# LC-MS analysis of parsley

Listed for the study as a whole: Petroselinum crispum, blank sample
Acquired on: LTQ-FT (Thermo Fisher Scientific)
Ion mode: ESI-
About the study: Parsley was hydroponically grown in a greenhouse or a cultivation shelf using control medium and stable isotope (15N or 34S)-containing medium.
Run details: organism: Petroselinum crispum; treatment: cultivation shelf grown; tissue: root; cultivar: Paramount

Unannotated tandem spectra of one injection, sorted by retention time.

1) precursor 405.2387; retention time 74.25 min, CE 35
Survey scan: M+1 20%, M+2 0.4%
192.150 12
260.319 15
261.330 19
270.249 6
271.241 9
275.291 5
286.222 29
287.300 30
288.306 6
302.345 12
303.288 13
318.195 43
319.258 38
329.296 91
330.316 100
344.305 8
345.331 10
346.314 5
361.300 51
362.376 73
373.335 10
374.341 6

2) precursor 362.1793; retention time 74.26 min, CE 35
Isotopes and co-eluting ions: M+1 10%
143.919 23
172.070 10
189.045 8
222.891 9
259.257 14
261.265 11
266.300 16
272.256 14
273.333 14
274.273 10
275.264 10
284.333 32
285.260 11
302.164 30
316.213 61
318.148 35
319.295 22
328.284 100
329.396 21
330.324 34
343.282 17
344.379 21

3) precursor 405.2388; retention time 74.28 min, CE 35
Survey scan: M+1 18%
192.004 11
217.270 5
243.294 4
260.270 17
270.192 10
275.221 4
286.236 31
287.278 4
290.250 6
292.322 4
302.202 14
312.348 3
318.255 37
319.342 6
329.257 100
330.280 3
344.196 7
345.253 4
346.314 3
359.353 4
361.326 59
373.259 6

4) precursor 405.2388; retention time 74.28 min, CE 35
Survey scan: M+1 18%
192.076 11
217.176 6
243.236 3
258.213 4
260.270 19
261.320 6
270.286 6
286.222 33
287.270 18
290.341 4
292.255 5
302.266 14
303.371 5
318.219 39
319.275 17
329.272 100
330.304 32
345.319 7
346.240 3
361.303 67
362.391 25
373.269 8

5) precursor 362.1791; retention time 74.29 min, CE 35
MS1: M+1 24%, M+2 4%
120.019 10
143.951 33
172.082 23
189.122 9
196.117 13
257.258 8
266.230 14
273.320 11
274.254 16
275.287 14
284.210 30
285.356 14
292.304 8
302.290 18
316.317 70
318.351 47
319.220 25
328.179 100
329.267 47
330.320 12
343.246 22
344.243 28

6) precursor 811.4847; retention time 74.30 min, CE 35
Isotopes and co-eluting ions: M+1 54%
269.255 19
271.156 23
367.422 26
426.450 70
454.288 30
481.466 100
503.139 47
522.421 31
527.053 34
558.142 22
566.763 80
567.580 24
587.176 41
595.211 52
689.619 73
739.592 38
747.111 21
748.978 40
765.618 37
767.383 42
776.461 84
793.202 75

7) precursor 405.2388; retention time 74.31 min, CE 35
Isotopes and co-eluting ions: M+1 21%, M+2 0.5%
192.107 9
217.231 5
220.226 2
243.253 2
258.287 4
260.181 20
270.213 5
286.176 30
287.210 4
290.278 3
302.265 16
312.370 4
318.265 31
319.299 5
329.273 100
330.246 3
341.261 2
344.272 6
345.355 4
359.180 5
361.254 63
373.225 7

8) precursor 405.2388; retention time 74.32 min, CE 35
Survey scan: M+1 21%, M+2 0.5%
192.000 11
260.285 18
261.310 17
271.320 6
286.181 28
287.250 35
288.308 5
290.190 6
302.371 10
303.362 11
318.324 38
319.359 37
320.319 6
329.302 64
330.276 100
344.328 9
345.334 12
346.304 7
361.257 49
362.289 70
373.233 7
374.272 10

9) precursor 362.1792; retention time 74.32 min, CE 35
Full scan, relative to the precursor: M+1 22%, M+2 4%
119.923 6
143.990 24
162.075 6
172.072 17
196.138 9
259.227 7
266.047 16
272.236 11
273.248 15
274.154 13
275.138 9
284.318 32
285.243 15
302.341 15
310.200 7
316.171 54
318.242 36
319.281 28
328.217 100
329.344 12
343.394 21
344.294 14

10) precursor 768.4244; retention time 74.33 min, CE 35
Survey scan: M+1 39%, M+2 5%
291.241 20
387.953 15
472.130 17
483.360 7
510.278 16
528.094 26
575.447 8
579.665 6
588.252 8
649.487 23
668.240 27
698.754 25
708.300 19
709.318 100
718.021 8
721.849 31
722.472 44
724.004 16
724.806 34
731.620 7
747.510 13
749.973 8

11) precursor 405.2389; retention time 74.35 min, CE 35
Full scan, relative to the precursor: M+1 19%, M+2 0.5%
191.968 6
217.219 4
243.104 4
258.267 5
260.219 19
261.302 3
270.253 9
275.233 3
286.253 30
287.348 5
290.328 6
292.283 4
302.277 17
318.223 35
319.286 6
329.281 100
344.309 6
345.255 4
346.302 3
359.275 9
361.300 73
373.153 8

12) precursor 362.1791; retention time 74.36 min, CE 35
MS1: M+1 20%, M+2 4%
144.001 33
172.032 19
189.226 12
196.051 12
223.150 11
266.150 13
272.176 22
273.293 15
274.268 18
275.221 14
284.249 41
285.269 15
302.201 38
310.278 12
316.194 96
318.196 36
319.258 35
328.309 100
329.336 17
330.244 10
343.352 28
344.269 21

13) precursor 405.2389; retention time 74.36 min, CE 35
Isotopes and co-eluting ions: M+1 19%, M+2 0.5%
192.062 11
217.227 5
260.288 21
261.280 9
270.117 9
275.261 5
286.264 29
287.256 19
290.321 6
292.267 6
302.203 17
303.285 7
312.312 5
318.227 41
319.354 19
329.275 100
330.275 46
344.318 5
345.305 8
361.294 70
362.315 33
373.185 9

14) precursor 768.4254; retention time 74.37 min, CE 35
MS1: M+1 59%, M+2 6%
264.294 23
272.127 30
282.283 24
362.158 20
465.165 44
482.303 18
495.309 22
572.478 21
586.986 20
634.982 100
696.539 25
704.289 49
714.630 18
717.723 43
722.612 22
723.393 50
724.382 48
732.429 70
749.784 18
750.535 45
752.496 15
754.200 23

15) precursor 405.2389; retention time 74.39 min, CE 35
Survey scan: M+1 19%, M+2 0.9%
192.104 8
217.146 6
246.260 3
258.207 3
260.299 19
275.224 4
278.225 3
286.212 34
287.250 6
290.225 4
292.291 5
302.317 16
318.208 35
319.391 4
329.255 100
330.201 3
344.265 6
345.312 2
346.396 3
359.327 14
361.282 68
373.269 9

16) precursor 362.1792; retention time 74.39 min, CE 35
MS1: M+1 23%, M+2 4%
119.953 7
143.963 18
172.046 15
196.004 8
241.055 10
257.240 9
258.298 10
266.122 11
272.122 12
273.180 20
274.256 15
276.184 8
284.238 32
285.303 13
302.256 27
316.288 56
318.328 29
319.263 22
328.229 100
329.310 8
343.351 19
344.396 16

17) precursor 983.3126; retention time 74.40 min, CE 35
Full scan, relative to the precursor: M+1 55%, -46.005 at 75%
305.948 68
312.878 21
400.267 34
408.368 63
425.507 71
427.264 37
470.511 60
484.483 24
599.040 29
640.145 37
651.548 30
676.838 27
692.158 26
785.548 23
787.407 30
819.384 64
823.804 29
844.794 43
845.721 54
911.168 34
919.895 28
964.999 100

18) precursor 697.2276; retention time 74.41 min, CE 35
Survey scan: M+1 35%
254.263 4
272.141 4
306.199 6
311.192 4
323.149 9
339.116 4
340.246 3
341.154 9
351.267 6
395.277 24
417.218 3
457.269 16
489.257 11
501.165 100
519.236 13
521.213 56
533.162 4
537.249 5
551.194 9
613.315 4
653.149 11
679.225 5

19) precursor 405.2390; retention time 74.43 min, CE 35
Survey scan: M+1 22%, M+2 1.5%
192.028 9
243.207 3
258.214 7
260.275 21
270.319 11
275.102 4
286.268 26
287.330 6
292.254 4
302.366 13
312.324 5
318.355 35
319.349 5
329.272 100
330.405 3
341.315 5
344.323 4
345.326 3
359.329 21
361.312 70
373.250 9
387.410 6

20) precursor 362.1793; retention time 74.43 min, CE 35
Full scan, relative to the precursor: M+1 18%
120.020 10
144.011 25
171.909 23
196.024 16
220.160 7
223.117 7
241.209 9
259.236 11
266.118 8
272.321 13
273.243 9
274.294 19
275.274 10
284.168 36
285.261 13
302.302 27
316.284 63
318.186 39
319.286 25
328.320 100
343.287 13
344.291 21

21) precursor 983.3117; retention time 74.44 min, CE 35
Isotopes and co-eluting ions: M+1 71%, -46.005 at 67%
306.259 18
487.086 24
489.835 15
573.206 16
614.474 18
617.390 20
620.806 22
666.114 71
669.495 21
671.569 20
673.956 16
708.919 29
724.438 20
790.088 27
823.156 34
838.437 16
844.868 30
921.227 15
938.746 15
947.356 19
961.111 30
964.862 100

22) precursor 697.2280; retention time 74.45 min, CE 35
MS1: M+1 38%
241.123 4
256.268 4
297.159 4
306.092 11
311.122 4
323.219 7
339.211 4
341.229 14
351.199 6
353.359 4
395.254 17
417.222 4
457.348 11
489.289 13
501.215 100
503.333 7
519.265 17
521.227 60
551.349 16
613.296 5
653.299 19
679.066 13

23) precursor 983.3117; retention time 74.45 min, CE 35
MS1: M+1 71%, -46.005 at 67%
306.143 27
464.138 30
486.862 27
523.658 40
565.253 62
632.320 40
642.317 18
650.070 28
667.401 20
669.399 20
675.332 35
677.153 60
710.780 20
790.590 31
805.459 48
862.169 47
863.896 32
888.226 92
914.705 21
955.877 39
965.489 100
966.507 65

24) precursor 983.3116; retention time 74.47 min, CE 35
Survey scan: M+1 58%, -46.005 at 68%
478.358 14
592.096 73
644.284 14
652.082 11
676.579 12
723.496 46
731.679 28
741.403 44
833.296 18
849.115 32
852.984 100
903.215 41
906.939 37
915.493 20
920.305 54
933.741 51
939.210 17
948.482 45
950.420 11
953.930 31
964.825 14
968.174 49

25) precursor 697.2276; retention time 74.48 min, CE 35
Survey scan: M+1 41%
272.080 4
279.149 3
297.200 4
306.087 6
323.224 5
339.176 5
341.168 10
351.218 7
353.198 3
379.299 3
395.251 15
417.016 5
457.217 17
489.245 9
501.195 100
503.301 7
519.363 5
521.323 65
551.354 13
613.216 4
653.349 10
679.192 4

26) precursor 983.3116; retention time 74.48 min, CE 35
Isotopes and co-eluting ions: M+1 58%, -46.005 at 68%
290.348 49
306.191 37
412.410 43
415.414 32
563.269 73
677.448 55
695.264 35
701.855 34
727.703 38
741.155 28
790.433 44
820.062 100
843.908 25
850.055 27
855.732 54
866.186 37
883.639 53
886.677 40
923.657 36
925.418 39
939.333 30
940.506 58

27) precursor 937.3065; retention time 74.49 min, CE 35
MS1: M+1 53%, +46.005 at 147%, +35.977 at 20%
461.258 3
487.352 4
515.275 4
581.305 2
609.336 5
611.379 3
625.252 70
639.138 3
653.186 5
679.341 15
745.323 4
773.223 31
799.315 25
817.215 100

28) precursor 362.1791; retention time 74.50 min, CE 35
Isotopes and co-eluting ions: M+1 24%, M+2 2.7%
119.992 10
143.995 18
172.093 18
189.062 6
196.082 10
241.286 7
259.208 8
266.217 12
272.177 12
273.252 18
274.163 8
275.244 12
284.181 25
285.234 12
292.196 7
302.343 21
316.334 54
318.172 43
319.268 26
320.186 6
328.266 100
344.296 16

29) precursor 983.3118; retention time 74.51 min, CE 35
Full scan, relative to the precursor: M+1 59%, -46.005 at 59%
419.417 54
502.000 15
559.284 48
581.482 25
667.473 75
679.100 30
725.648 28
772.976 19
781.568 16
803.216 38
845.561 72
854.375 14
862.984 58
899.179 14
930.748 40
938.362 100
939.888 56
946.391 23
947.385 28
956.181 82
961.069 65
965.444 17

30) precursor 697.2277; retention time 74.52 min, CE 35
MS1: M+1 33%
297.283 7
306.195 6
311.153 7
323.264 8
340.077 4
341.250 12
355.291 3
395.252 22
409.318 5
415.308 4
417.306 3
457.282 15
489.270 7
501.202 100
503.332 7
519.284 11
521.359 71
551.374 7
613.105 4
652.729 3
653.491 13
679.249 8

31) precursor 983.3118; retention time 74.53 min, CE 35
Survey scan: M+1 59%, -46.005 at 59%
433.201 26
443.995 38
506.967 23
619.504 54
629.369 44
631.762 89
632.564 31
667.301 28
676.644 21
683.688 16
710.533 51
716.270 40
726.150 47
774.433 39
778.296 22
786.601 100
846.258 62
856.506 26
866.786 34
912.519 48
943.805 78
966.619 78

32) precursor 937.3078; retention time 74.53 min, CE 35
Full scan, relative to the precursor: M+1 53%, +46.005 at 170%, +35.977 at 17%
461.173 2
487.220 2
515.251 2
609.280 6
625.260 61
653.199 8
679.232 14
745.381 2
773.243 31
799.272 17
817.162 100

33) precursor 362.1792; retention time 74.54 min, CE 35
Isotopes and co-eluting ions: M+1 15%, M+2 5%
120.003 15
143.982 23
172.058 29
189.114 10
196.085 18
223.007 8
259.196 11
266.182 15
272.316 35
273.172 11
274.221 14
275.319 8
284.346 51
285.307 11
302.231 21
310.150 10
316.241 82
318.109 29
319.297 40
328.201 100
343.273 33
344.243 18

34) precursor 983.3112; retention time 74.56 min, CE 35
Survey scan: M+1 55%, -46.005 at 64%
306.085 15
563.238 15
647.476 21
653.526 27
667.368 35
709.429 43
785.493 40
803.461 37
825.270 27
844.265 18
845.536 49
862.821 46
871.371 56
913.657 56
921.931 31
924.831 45
939.306 52
950.320 17
964.727 20
965.495 72
974.038 47
974.639 100

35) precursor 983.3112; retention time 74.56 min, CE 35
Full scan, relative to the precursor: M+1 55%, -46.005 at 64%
538.408 24
580.221 30
591.014 35
597.177 21
645.431 18
677.604 38
684.194 26
687.314 25
759.388 22
808.539 48
820.167 22
826.547 34
833.306 23
864.294 43
899.577 23
907.343 100
911.094 38
934.162 14
948.589 39
953.932 50
961.818 23
964.461 14

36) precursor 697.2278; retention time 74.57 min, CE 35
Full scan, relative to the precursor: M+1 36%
215.053 3
297.092 3
306.101 11
311.331 5
323.220 4
338.974 4
341.261 16
351.378 5
379.369 5
395.249 29
415.360 5
417.367 3
457.338 10
489.393 9
501.295 100
503.245 9
519.215 13
521.257 65
537.234 5
551.246 8
653.395 14
679.403 6

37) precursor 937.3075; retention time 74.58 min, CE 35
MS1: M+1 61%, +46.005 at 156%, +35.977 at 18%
461.283 5
487.214 3
515.217 3
609.306 3
611.284 2
625.332 61
639.322 3
653.110 6
679.333 13
745.278 3
773.278 30
799.271 15
817.182 100

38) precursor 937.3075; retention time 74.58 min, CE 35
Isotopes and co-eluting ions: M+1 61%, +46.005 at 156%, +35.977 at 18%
461.275 3
462.335 2
608.877 2
610.478 2
625.258 42
626.249 53
639.291 2
654.242 5
679.353 8
680.374 10
746.332 3
773.124 14
774.244 30
799.347 7
800.351 13
817.225 42
818.247 100

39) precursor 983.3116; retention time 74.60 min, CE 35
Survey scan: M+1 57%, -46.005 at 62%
341.032 11
392.315 23
454.411 10
564.572 85
613.488 25
631.816 22
656.541 32
740.534 7
819.044 16
830.387 39
831.381 14
843.638 21
845.314 100
849.474 30
863.233 65
917.941 46
920.227 11
939.704 38
953.399 18
964.372 57
965.108 68
974.669 31

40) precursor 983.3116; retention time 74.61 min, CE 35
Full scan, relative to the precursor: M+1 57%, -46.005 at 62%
306.238 37
309.705 26
547.354 24
564.418 20
580.245 18
615.587 32
644.788 22
667.330 29
668.384 18
686.471 25
750.914 40
770.295 44
777.116 19
793.364 51
820.448 80
847.980 42
854.771 42
900.008 21
929.575 45
950.117 62
964.517 100
966.494 67

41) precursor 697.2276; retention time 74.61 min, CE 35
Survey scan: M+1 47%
256.211 4
297.292 9
306.159 11
311.095 5
323.168 5
340.313 6
341.123 14
351.247 6
395.213 21
457.123 12
473.128 4
485.389 3
489.281 5
501.173 100
503.380 6
519.176 11
521.292 83
551.357 10
567.716 4
613.292 6
653.297 13
679.284 4

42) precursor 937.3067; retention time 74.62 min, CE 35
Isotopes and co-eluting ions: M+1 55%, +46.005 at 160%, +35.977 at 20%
461.146 3
487.188 4
515.213 3
609.159 4
625.260 59
639.324 3
653.159 6
679.177 13
745.347 4
771.233 2
773.260 30
799.249 18
817.173 100

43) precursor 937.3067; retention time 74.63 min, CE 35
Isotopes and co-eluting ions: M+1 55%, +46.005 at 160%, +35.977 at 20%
461.257 3
487.242 4
515.329 3
609.357 3
610.317 4
611.222 3
625.289 62
626.227 50
635.592 3
639.222 3
653.171 4
654.213 4
679.148 12
680.314 9
746.399 3
772.411 3
773.299 28
774.247 31
799.325 19
800.335 14
817.171 100
818.295 95

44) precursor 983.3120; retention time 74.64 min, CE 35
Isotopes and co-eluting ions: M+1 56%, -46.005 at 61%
325.156 11
366.922 13
458.999 11
557.636 50
691.465 20
710.457 33
791.619 20
800.672 16
818.184 50
845.519 21
848.389 15
849.606 19
854.521 33
862.497 15
863.180 10
890.960 17
893.314 10
938.837 20
946.527 17
965.152 100
965.943 23
967.213 12

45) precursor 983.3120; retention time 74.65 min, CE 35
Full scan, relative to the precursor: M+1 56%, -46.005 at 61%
614.431 31
623.485 52
634.956 29
640.484 15
668.188 29
676.653 14
677.269 19
679.664 22
692.498 47
709.321 54
718.490 84
815.142 25
816.545 15
842.849 100
846.317 47
854.478 15
855.362 54
889.787 46
912.032 48
939.372 19
940.527 74
965.735 30

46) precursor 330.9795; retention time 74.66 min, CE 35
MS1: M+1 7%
178.104 5
180.896 24
204.104 2
234.942 16
267.135 3
267.947 3
285.085 19
286.730 8
289.127 2
311.247 3
312.701 36
313.303 100

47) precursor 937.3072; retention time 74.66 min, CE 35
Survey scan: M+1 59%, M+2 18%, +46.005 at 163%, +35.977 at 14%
461.277 5
487.207 2
609.125 5
611.279 3
625.241 63
635.212 2
653.119 6
679.276 13
745.217 3
772.698 3
773.341 39
798.699 4
799.418 19
817.246 100

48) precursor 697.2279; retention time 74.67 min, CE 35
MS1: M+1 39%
214.982 4
272.055 4
297.232 8
306.148 18
311.099 3
325.297 6
341.226 5
355.264 3
395.168 17
471.317 7
485.161 3
489.318 5
501.284 100
503.161 7
519.148 5
521.232 64
537.391 6
551.153 8
651.423 7
652.843 6
653.460 4
679.010 9

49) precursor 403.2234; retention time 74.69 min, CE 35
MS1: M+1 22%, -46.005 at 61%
339.385 7
357.301 100
359.352 12
385.256 6
397.084 4

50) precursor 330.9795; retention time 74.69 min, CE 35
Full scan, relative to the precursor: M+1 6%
118.984 5
177.041 4
178.032 6
180.942 22
204.151 3
215.020 4
235.036 3
267.290 2
285.138 19
287.216 4
302.217 2
303.106 2
312.292 10
313.251 100
314.265 5

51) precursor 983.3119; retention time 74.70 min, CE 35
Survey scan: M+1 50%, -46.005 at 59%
385.243 13
414.431 21
557.270 18
621.183 27
623.328 28
637.592 26
651.155 18
675.402 50
680.863 45
789.328 30
826.066 32
845.190 29
854.661 100
878.655 48
891.703 18
938.598 37
939.525 60
951.070 19
960.718 21
964.476 21
965.161 42
972.024 23

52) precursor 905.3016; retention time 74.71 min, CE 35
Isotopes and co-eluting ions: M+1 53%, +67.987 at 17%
353.145 4
409.241 2
515.247 5
875.217 53
887.214 100

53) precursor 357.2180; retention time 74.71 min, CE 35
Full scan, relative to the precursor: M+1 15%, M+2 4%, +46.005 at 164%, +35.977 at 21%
132.029 6
134.100 4
160.002 7
186.087 6
187.971 85
205.152 10
231.158 7
274.318 2
285.314 3
286.294 4
296.206 15
298.257 13
311.250 2
312.243 12
314.246 34
315.232 4
322.332 3
339.248 82
340.257 100
341.197 5

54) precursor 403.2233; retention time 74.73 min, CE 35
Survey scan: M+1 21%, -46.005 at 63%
339.335 9
357.275 100
359.330 6
371.019 2
385.465 4

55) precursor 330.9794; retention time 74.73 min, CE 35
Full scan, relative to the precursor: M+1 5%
118.951 5
178.137 8
180.903 33
186.066 3
235.015 10
258.135 2
269.270 4
284.072 2
285.109 17
287.311 6
295.111 2
312.263 16
313.370 100

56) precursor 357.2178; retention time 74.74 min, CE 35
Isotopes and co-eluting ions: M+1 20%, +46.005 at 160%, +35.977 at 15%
132.025 4
134.092 3
146.090 4
160.075 4
169.967 3
186.115 6
187.179 4
188.033 90
205.064 12
231.161 6
232.200 3
274.320 4
286.217 7
296.352 7
298.157 13
312.242 11
314.310 31
315.322 3
322.271 6
339.258 87
340.252 100
341.281 5

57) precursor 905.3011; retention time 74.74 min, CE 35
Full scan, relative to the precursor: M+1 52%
353.151 5
515.323 2
875.269 54
887.337 100

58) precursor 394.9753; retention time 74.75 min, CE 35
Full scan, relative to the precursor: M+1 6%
330.992 100

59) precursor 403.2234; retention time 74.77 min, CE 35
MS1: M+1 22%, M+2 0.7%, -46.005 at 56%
339.323 13
357.227 100
359.300 6
385.367 4

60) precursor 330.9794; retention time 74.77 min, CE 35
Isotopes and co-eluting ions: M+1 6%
118.917 4
168.899 3
178.043 13
179.065 2
180.947 26
186.079 3
202.908 3
203.919 11
217.064 2
230.852 3
235.065 5
247.090 3
260.187 2
271.307 7
281.201 2
285.028 10
286.162 2
312.194 15
313.279 100
315.802 4

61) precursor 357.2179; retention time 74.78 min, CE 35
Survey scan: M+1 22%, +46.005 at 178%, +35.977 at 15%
132.033 2
146.023 2
160.202 7
186.026 6
186.994 4
188.012 92
205.051 11
223.144 2
231.182 7
232.073 4
286.353 5
296.228 8
298.327 12
312.181 19
314.241 24
315.286 4
322.292 4
323.343 2
339.342 87
340.273 100
341.201 4

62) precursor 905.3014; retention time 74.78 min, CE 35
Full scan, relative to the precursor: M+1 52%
353.261 4
515.217 5
875.229 55
887.319 100

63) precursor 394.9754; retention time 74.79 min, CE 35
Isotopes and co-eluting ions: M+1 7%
331.063 100
